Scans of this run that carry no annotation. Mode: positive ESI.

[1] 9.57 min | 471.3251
(132.981,25)
(163.962,31)
(177.978,22)
(190.894,19)
(200.049,23)
(231.808,34)
(258.003,29)
(259.109,13)
(260.856,15)
(274.806,31)
(284.811,50)
(286.811,27)
(287.183,32)
(303.195,4)
(305.846,32)
(306.813,16)
(306.893,37)
(339.110,34)
(357.707,17)
(369.794,28)
(377.220,32)
(379.347,35)
(401.762,43)
(402.794,26)
(411.777,28)
(437.946,20)
(464.938,16)
(466.701,16)
(469.374,47)
(469.454,9)
(471.329,100)

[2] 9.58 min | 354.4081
(77.004,25)
(118.972,22)
(133.980,5)
(142.941,26)
(158.968,15)
(165.199,26)
(171.003,20)
(177.095,17)
(183.098,20)
(184.886,16)
(213.154,24)
(216.924,32)
(218.934,21)
(222.119,20)
(224.746,25)
(261.241,24)
(278.973,29)
(286.834,17)
(303.833,14)
(308.892,19)
(313.166,15)
(354.407,100)

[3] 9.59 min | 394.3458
(89.059,24)
(90.976,25)
(151.009,27)
(158.961,100)
(159.972,20)
(162.996,16)
(184.894,22)
(226.953,27)
(282.808,21)
(322.247,13)
(326.792,4)
(337.855,15)
(379.184,12)

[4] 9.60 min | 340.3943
(80.947,7)
(81.040,4)
(140.991,6)
(163.072,7)
(174.935,3)
(190.902,7)
(200.882,6)
(203.091,6)
(206.894,7)
(226.951,6)
(230.016,7)
(302.808,4)
(303.815,5)
(312.188,7)
(322.861,5)
(338.013,5)
(340.393,100)

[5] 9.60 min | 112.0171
(90.001,66)
(98.006,69)
(100.012,36)
(101.008,71)
(101.082,76)
(108.013,72)
(109.019,100)
(109.059,12)
(109.843,35)
(109.883,21)

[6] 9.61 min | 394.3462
(90.973,46)
(90.994,31)
(136.882,25)
(156.989,36)
(158.966,36)
(168.043,21)
(171.006,42)
(198.993,40)
(223.865,38)
(226.952,35)
(228.953,22)
(258.003,38)
(280.043,7)
(282.227,26)
(295.224,21)
(313.201,27)
(322.251,27)
(333.173,35)
(346.788,26)
(349.189,34)
(349.940,21)
(350.829,46)
(372.202,36)
(375.238,35)
(394.345,100)

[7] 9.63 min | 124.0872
(100.923,4)
(124.087,100)

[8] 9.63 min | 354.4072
(90.973,17)
(115.116,18)
(152.904,12)
(184.889,11)
(211.047,14)
(213.140,21)
(216.923,11)
(218.917,16)
(226.953,17)
(284.815,10)
(287.154,15)
(292.053,12)
(334.790,14)
(354.410,100)

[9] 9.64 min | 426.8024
(90.977,38)
(165.087,30)
(179.860,32)
(184.889,40)
(190.902,100)
(192.941,60)
(222.873,40)
(242.848,33)
(243.849,33)
(255.893,27)
(258.888,44)
(284.811,17)
(310.834,45)
(311.841,36)
(312.761,35)
(313.827,60)
(315.976,27)
(341.240,55)
(346.786,34)
(353.833,39)
(368.422,20)
(373.334,38)
(380.827,50)
(408.343,33)
(425.296,57)

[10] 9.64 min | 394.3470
(80.951,13)
(90.974,29)
(158.963,42)
(159.967,29)
(168.040,32)
(184.897,47)
(190.894,22)
(210.813,15)
(226.951,41)
(228.109,10)
(250.160,25)
(251.177,22)
(256.969,12)
(280.207,31)
(293.134,22)
(322.244,21)
(323.240,24)
(323.269,26)
(326.695,14)
(331.795,27)
(346.793,20)
(349.200,34)
(354.275,13)
(359.159,20)
(379.335,25)
(392.326,20)
(394.344,100)

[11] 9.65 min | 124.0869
(105.955,4)
(124.087,100)

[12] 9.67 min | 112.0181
(74.949,46)
(88.004,61)
(93.065,72)
(100.012,75)
(100.962,65)
(109.020,100)

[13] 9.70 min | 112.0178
(100.012,84)
(112.014,100)

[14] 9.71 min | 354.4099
(90.973,13)
(158.968,13)
(184.888,13)
(187.057,15)
(216.917,10)
(218.916,23)
(226.953,11)
(242.847,13)
(244.995,12)
(264.832,10)
(270.845,11)
(286.830,7)
(310.830,24)
(354.407,100)

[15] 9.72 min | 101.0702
(76.302,25)
(82.948,16)
(92.149,21)
(98.284,9)
(101.070,100)

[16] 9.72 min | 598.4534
(90.973,41)
(158.964,48)
(184.891,44)
(185.895,45)
(190.900,100)
(200.862,36)
(202.904,28)
(226.948,19)
(233.026,39)
(284.814,33)
(291.879,59)
(294.948,34)
(302.967,40)
(348.788,34)
(360.962,53)
(362.781,60)
(362.907,43)
(364.855,34)
(371.228,47)
(386.907,61)
(399.771,43)
(419.892,21)
(427.746,28)
(428.774,29)
(430.917,70)
(434.441,21)
(444.732,29)
(444.866,36)
(461.736,37)
(481.102,33)
(488.825,28)
(497.735,22)
(507.715,31)
(531.453,28)
(552.833,38)
(567.257,36)

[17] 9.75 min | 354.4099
(80.947,6)
(150.094,12)
(151.070,11)
(184.886,9)
(190.908,9)
(191.923,6)
(197.116,3)
(216.921,12)
(226.951,10)
(242.857,11)
(284.848,6)
(310.841,6)
(351.064,6)
(354.408,100)

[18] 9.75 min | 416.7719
(80.947,100)
(121.041,13)
(168.039,9)
(179.104,24)
(181.951,43)
(184.887,44)
(216.921,21)
(250.925,24)
(261.897,33)
(290.130,23)
(299.936,43)
(302.804,37)
(350.799,37)

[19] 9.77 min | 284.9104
(90.977,100)
(91.983,34)
(136.071,34)
(158.968,34)
(200.083,39)
(202.214,14)
(216.919,74)
(238.938,26)
(245.887,36)
(251.915,28)
(253.897,26)
(256.893,42)
(261.895,37)
(263.896,38)
(265.892,34)
(267.148,15)
(279.904,36)
(283.119,36)

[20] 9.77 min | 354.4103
(80.946,30)
(80.967,25)
(82.939,10)
(97.066,27)
(158.960,43)
(159.189,29)
(213.137,16)
(218.919,39)
(226.948,26)
(229.004,27)
(252.875,38)
(288.845,32)
(310.767,18)
(354.410,100)

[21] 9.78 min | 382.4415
(80.946,21)
(112.879,6)
(180.896,16)
(184.883,14)
(190.030,20)
(196.988,7)
(216.923,19)
(240.964,18)
(244.837,9)
(244.878,27)
(259.083,16)
(287.151,15)
(341.685,26)
(364.316,10)
(372.332,7)
(382.441,100)

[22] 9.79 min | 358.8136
(107.965,15)
(151.068,24)
(163.075,17)
(184.889,100)
(186.886,18)
(190.901,24)
(190.928,22)
(208.909,15)
(209.910,20)
(263.024,15)
(285.100,15)
(292.845,10)
(314.754,12)
(344.207,25)
(357.146,21)

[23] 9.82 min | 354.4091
(82.946,24)
(90.977,26)
(120.984,21)
(140.155,22)
(158.958,29)
(178.097,23)
(216.923,31)
(218.916,17)
(242.981,24)
(251.126,28)
(258.229,19)
(260.862,16)
(279.997,18)
(290.851,22)
(332.125,3)
(332.806,25)
(333.165,8)
(354.410,100)

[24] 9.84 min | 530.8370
(90.979,92)
(92.985,62)
(158.968,53)
(160.894,39)
(174.841,14)
(190.902,49)
(192.110,70)
(205.145,84)
(208.909,66)
(209.908,53)
(218.916,41)
(222.944,81)
(226.951,76)
(235.912,38)
(240.964,57)
(242.036,62)
(243.933,73)
(248.099,69)
(256.960,69)
(280.859,81)
(282.808,61)
(284.821,64)
(294.869,100)
(297.819,69)
(298.860,58)
(329.821,51)
(352.817,45)
(353.022,54)
(357.244,27)
(362.929,61)
(446.709,32)
(486.735,31)
(487.749,57)
(496.804,86)

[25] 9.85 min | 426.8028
(90.978,100)
(104.012,28)
(163.151,28)
(184.889,16)
(185.895,20)
(209.902,24)
(216.921,26)
(226.948,17)
(307.189,20)
(312.262,31)
(314.962,21)
(342.788,36)
(343.223,28)
(358.971,20)
(362.838,41)
(368.422,24)
(369.193,21)
(369.423,28)
(374.753,16)

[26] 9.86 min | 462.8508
(89.066,45)
(90.977,100)
(125.134,47)
(158.965,32)
(184.887,35)
(226.954,79)
(227.950,34)
(236.046,32)
(243.058,40)
(252.916,41)
(258.001,50)
(289.054,15)
(295.966,47)
(313.106,24)
(322.815,53)
(397.759,19)
(415.773,65)
(440.316,20)
(442.860,36)
(447.386,40)

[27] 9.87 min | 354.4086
(90.975,25)
(148.938,24)
(158.963,24)
(216.930,27)
(218.920,16)
(226.944,16)
(226.962,31)
(229.017,32)
(242.854,26)
(269.147,12)
(285.147,20)
(285.819,22)
(288.865,22)
(290.842,22)
(312.266,27)
(313.110,26)
(339.198,24)
(352.205,16)
(354.410,100)

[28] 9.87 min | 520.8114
(80.951,52)
(121.065,38)
(140.070,54)
(151.012,34)
(184.891,50)
(216.927,68)
(218.921,79)
(221.924,59)
(226.948,100)
(232.099,36)
(239.150,26)
(246.230,52)
(252.875,46)
(282.812,29)
(285.815,20)
(286.814,35)
(307.946,33)
(328.808,35)
(337.100,39)
(346.790,25)
(352.806,28)
(352.899,69)
(380.994,35)
(383.240,59)
(384.237,20)
(394.803,36)
(394.839,9)
(434.748,31)
(464.689,45)
(472.724,40)
(477.000,44)
(518.315,47)
(518.383,41)

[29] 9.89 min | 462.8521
(90.976,41)
(158.965,100)
(159.023,10)
(159.965,19)
(182.896,35)
(184.886,19)
(210.121,19)
(226.897,28)
(226.952,96)
(227.233,37)
(227.956,28)
(256.963,25)
(265.196,43)
(270.898,44)
(284.818,34)
(296.863,38)
(319.264,32)
(324.790,17)
(325.206,30)
(326.842,26)
(326.869,25)
(354.825,44)
(392.775,19)
(395.210,26)
(444.175,22)

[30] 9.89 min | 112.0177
(88.062,47)
(94.941,98)
(95.026,84)
(97.007,84)
(99.113,37)
(100.014,100)
(106.010,29)
(109.023,86)

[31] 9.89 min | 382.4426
(80.945,30)
(85.100,43)
(106.874,19)
(120.991,32)
(184.886,32)
(251.092,32)
(253.280,26)
(254.081,18)
(254.201,19)
(269.871,27)
(336.819,38)
(336.947,27)
(358.881,28)
(380.854,31)
(382.443,100)

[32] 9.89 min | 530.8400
(90.976,67)
(113.069,29)
(145.167,3)
(158.971,33)
(184.881,15)
(202.862,23)
(214.859,17)
(226.950,100)
(227.965,26)
(228.923,32)
(229.236,16)
(243.942,14)
(252.881,15)
(270.983,19)
(281.173,31)
(290.953,21)
(296.226,31)
(300.822,17)
(336.786,19)
(352.735,15)
(358.896,20)
(360.317,19)
(362.914,24)
(364.852,25)
(393.986,17)
(394.803,31)
(397.827,17)
(405.844,17)
(416.770,17)
(444.724,20)
(446.810,36)
(464.908,28)
(484.755,8)
(515.856,11)

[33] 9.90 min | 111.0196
(97.009,61)
(97.132,29)
(100.015,51)
(106.008,7)
(109.020,100)

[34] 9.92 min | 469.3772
(158.965,55)
(162.912,45)
(184.883,41)
(200.950,33)
(216.926,30)
(232.892,45)
(268.957,32)
(270.845,41)
(272.930,29)
(276.922,36)
(279.814,46)
(287.174,32)
(312.149,33)
(325.804,20)
(334.815,28)
(336.804,28)
(350.814,31)
(400.797,14)
(401.179,38)
(402.144,53)
(402.786,36)
(449.355,33)
(454.833,38)
(467.349,19)
(469.382,100)

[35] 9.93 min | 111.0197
(98.008,100)
(100.008,88)
(101.006,52)
(109.013,30)

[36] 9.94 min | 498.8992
(90.978,15)
(133.098,24)
(158.962,55)
(183.095,10)
(184.884,14)
(205.826,9)
(218.143,14)
(226.804,12)
(226.953,100)
(226.987,10)
(228.950,14)
(248.011,17)
(294.937,17)
(297.730,11)
(302.793,12)
(320.863,15)
(358.319,8)
(362.932,23)
(363.929,12)
(364.802,10)
(367.301,14)
(388.846,17)
(427.770,8)
(428.766,11)
(430.657,15)
(430.913,7)
(441.237,8)
(447.401,10)
(451.359,12)
(451.760,15)
(455.830,13)
(496.015,12)
(496.826,12)
(497.202,17)
(497.247,12)
(497.393,8)

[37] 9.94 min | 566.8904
(90.976,14)
(133.084,17)
(144.081,14)
(158.962,60)
(177.119,9)
(213.944,8)
(216.923,16)
(226.952,100)
(227.952,13)
(232.131,14)
(250.059,11)
(265.904,9)
(284.817,10)
(290.011,10)
(294.941,22)
(308.881,13)
(335.812,9)
(337.114,16)
(352.797,26)
(362.927,46)
(363.931,17)
(366.196,16)
(369.265,13)
(370.435,7)
(396.388,13)
(422.785,19)
(430.912,74)
(431.900,18)
(468.815,8)
(471.721,6)
(499.910,10)
(521.105,11)
(542.615,7)
(553.431,16)
(558.329,14)
(565.345,13)

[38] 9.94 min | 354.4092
(80.947,11)
(91.977,8)
(150.089,11)
(178.105,15)
(182.093,12)
(213.157,12)
(216.915,30)
(218.922,11)
(226.953,13)
(229.103,15)
(308.891,11)
(311.223,9)
(345.809,4)
(352.249,10)
(352.869,14)
(354.409,100)

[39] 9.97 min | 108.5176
(74.938,22)
(75.950,16)
(77.996,23)
(86.008,65)
(86.023,20)
(86.942,18)
(87.002,41)
(88.022,21)
(89.006,23)
(89.962,19)
(90.947,53)
(95.026,24)
(95.989,17)
(96.011,43)
(96.919,25)
(98.013,100)
(100.016,23)
(100.034,20)
(105.011,18)
(106.017,18)
(107.015,14)

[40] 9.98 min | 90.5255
(79.017,50)
(84.944,4)
(87.897,5)
(87.949,4)
(88.004,17)
(88.023,100)
(88.997,12)

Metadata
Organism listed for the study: Homo sapiens
Acquired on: maXis
Study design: Personal beauty products brought in by volunteers were analysed by LC-MS/MS to catalogue ingredients that later appear on skin. The products were sampled before the study (T0) and when volunteers returned to their normal routine (weeks 7-9). Each run is one product from one volunteer.
This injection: method: UPLC-Q-TOF maXis positive mode; material: personal beauty product
Title: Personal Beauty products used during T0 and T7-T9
